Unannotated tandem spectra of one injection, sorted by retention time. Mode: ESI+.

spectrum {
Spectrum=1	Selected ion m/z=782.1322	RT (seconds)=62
m/z (Th)	int
130.062	8
143.074	4
144.081	100
145.083	16
161.106	7
622.038	12
}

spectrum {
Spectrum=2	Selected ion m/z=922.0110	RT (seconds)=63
m/z (Th)	int
95.997	4
277.101	4
322.161	3
325.117	4
330.165	4
789.930	4
789.998	5
840.169	3
858.269	3
922.015	100
}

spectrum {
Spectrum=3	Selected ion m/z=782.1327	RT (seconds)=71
m/z (Th)	int
144.081	100
145.082	10
161.108	8
622.028	14
}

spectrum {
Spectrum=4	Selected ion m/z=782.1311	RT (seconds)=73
m/z (Th)	int
144.080	100
145.084	11
161.107	9
622.031	12
}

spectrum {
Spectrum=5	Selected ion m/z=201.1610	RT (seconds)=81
m/z (Th)	int
100.032	8
100.076	100
103.053	7
114.086	6
121.064	7
138.016	6
138.054	30
142.066	6
173.067	6
199.139	8
}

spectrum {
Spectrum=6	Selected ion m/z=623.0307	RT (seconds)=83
m/z (Th)	int
331.954	15
393.969	24
413.976	15
415.972	13
455.989	17
475.993	23
477.989	40
540.006	100
558.017	33
623.032	82
}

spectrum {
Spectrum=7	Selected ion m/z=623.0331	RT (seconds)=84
m/z (Th)	int
393.971	25
413.977	15
415.971	18
455.988	23
475.995	23
477.990	37
540.006	100
541.010	12
558.017	37
623.033	90
}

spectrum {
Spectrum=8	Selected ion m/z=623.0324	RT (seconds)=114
m/z (Th)	int
331.955	16
393.966	20
413.973	14
415.971	12
455.987	19
475.993	25
477.989	36
540.006	100
558.016	33
623.032	91
}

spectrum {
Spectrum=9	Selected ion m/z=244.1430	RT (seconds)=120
m/z (Th)	int
95.023	9
95.059	100
96.064	7
105.070	30
112.085	45
126.048	12
152.076	8
153.073	11
212.089	7
244.143	9
}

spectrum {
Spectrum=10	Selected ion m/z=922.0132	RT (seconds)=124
m/z (Th)	int
235.058	5
466.943	4
677.988	6
789.948	4
922.010	100
}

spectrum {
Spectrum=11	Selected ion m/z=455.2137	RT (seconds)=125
m/z (Th)	int
133.064	8
137.069	10
183.065	8
195.077	70
196.076	11
213.108	10
223.071	100
224.067	10
230.119	16
294.140	11
}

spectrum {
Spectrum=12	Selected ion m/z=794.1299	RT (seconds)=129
m/z (Th)	int
144.078	100
144.140	4
145.086	10
146.089	6
173.107	79
174.105	9
621.907	5
622.029	25
623.029	5
}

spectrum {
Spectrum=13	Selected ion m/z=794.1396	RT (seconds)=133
m/z (Th)	int
144.081	100
145.082	15
173.108	52
174.112	8
276.966	4
350.221	6
452.875	4
621.904	4
622.026	15
}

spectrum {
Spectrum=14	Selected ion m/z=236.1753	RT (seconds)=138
m/z (Th)	int
109.074	33
110.085	28
111.091	51
149.103	16
151.119	11
163.120	22
190.098	10
191.146	19
192.160	10
236.173	100
}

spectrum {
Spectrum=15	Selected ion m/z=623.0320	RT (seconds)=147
m/z (Th)	int
393.968	28
413.976	14
415.973	17
455.983	17
475.993	30
477.989	38
540.006	100
541.007	12
558.016	38
623.031	98
}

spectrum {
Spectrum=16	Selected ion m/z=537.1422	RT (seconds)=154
m/z (Th)	int
205.017	14
223.027	20
241.037	100
242.039	10
259.046	22
260.052	5
264.056	5
371.080	17
372.085	4
}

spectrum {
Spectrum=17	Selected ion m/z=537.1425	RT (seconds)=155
m/z (Th)	int
205.018	12
223.027	21
241.037	100
242.042	9
259.047	25
371.079	18
389.089	4
}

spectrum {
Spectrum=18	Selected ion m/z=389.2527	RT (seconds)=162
m/z (Th)	int
152.074	11
179.093	18
180.101	18
193.097	12
194.105	50
195.110	57
248.153	70
265.178	100
266.178	17
389.252	22
}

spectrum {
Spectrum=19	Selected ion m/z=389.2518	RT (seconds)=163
m/z (Th)	int
152.072	25
179.096	20
194.107	43
195.113	60
248.151	76
249.155	22
265.180	100
266.179	23
372.238	18
389.257	35
}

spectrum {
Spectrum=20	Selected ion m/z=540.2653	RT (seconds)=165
m/z (Th)	int
136.075	94
161.092	24
171.076	45
189.086	16
193.097	100
221.092	18
228.099	79
229.099	13
246.104	21
295.162	21
}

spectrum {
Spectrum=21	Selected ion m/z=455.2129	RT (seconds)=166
m/z (Th)	int
116.070	8
136.075	4
184.060	100
185.065	15
223.069	4
231.095	7
241.080	60
242.081	7
}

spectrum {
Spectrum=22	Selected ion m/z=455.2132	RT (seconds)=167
m/z (Th)	int
116.070	13
181.100	6
184.060	100
185.065	8
210.114	10
223.067	7
237.123	6
238.160	7
241.080	71
242.073	6
}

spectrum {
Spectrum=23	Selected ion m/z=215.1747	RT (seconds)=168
m/z (Th)	int
114.090	100
122.060	27
124.077	18
130.064	62
136.073	29
138.090	41
154.083	20
155.071	17
156.137	18
165.059	36
}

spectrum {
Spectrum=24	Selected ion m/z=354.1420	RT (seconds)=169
m/z (Th)	int
130.067	33
150.055	60
152.071	100
163.087	33
180.064	31
182.081	23
194.080	80
211.109	27
225.083	28
275.118	25
}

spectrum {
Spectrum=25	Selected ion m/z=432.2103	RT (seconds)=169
m/z (Th)	int
334.125	100
335.133	31
340.163	51
341.166	19
344.162	12
356.197	14
400.186	27
401.193	36
402.199	12
432.214	72
}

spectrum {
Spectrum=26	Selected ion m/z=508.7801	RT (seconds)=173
m/z (Th)	int
181.096	11
213.123	100
214.121	13
252.135	16
272.134	23
367.200	8
454.273	10
464.247	23
465.254	9
482.279	7
}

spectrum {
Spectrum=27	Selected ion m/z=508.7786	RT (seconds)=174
m/z (Th)	int
116.072	13
213.123	100
214.127	11
252.133	14
272.136	23
367.195	12
454.280	11
464.248	23
465.242	11
482.275	12
}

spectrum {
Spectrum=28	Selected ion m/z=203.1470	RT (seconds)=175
m/z (Th)	int
108.080	100
138.091	13
150.089	20
157.077	100
158.082	14
168.100	52
177.101	19
180.102	32
185.068	15
195.111	29
}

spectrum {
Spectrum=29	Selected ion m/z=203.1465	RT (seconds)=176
m/z (Th)	int
108.081	32
126.094	7
157.075	100
158.079	8
160.070	7
168.106	17
180.105	7
185.070	20
194.104	6
195.112	14
}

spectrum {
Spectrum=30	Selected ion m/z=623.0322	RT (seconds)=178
m/z (Th)	int
331.952	13
393.967	21
415.972	14
455.984	15
475.991	27
477.990	42
540.004	100
541.013	13
558.019	36
623.031	99
}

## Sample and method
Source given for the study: animalia
MS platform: maXis
Preparation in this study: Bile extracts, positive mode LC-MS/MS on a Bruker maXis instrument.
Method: positive mode LC-MS/MS, maXis
Material: bile
Dataset: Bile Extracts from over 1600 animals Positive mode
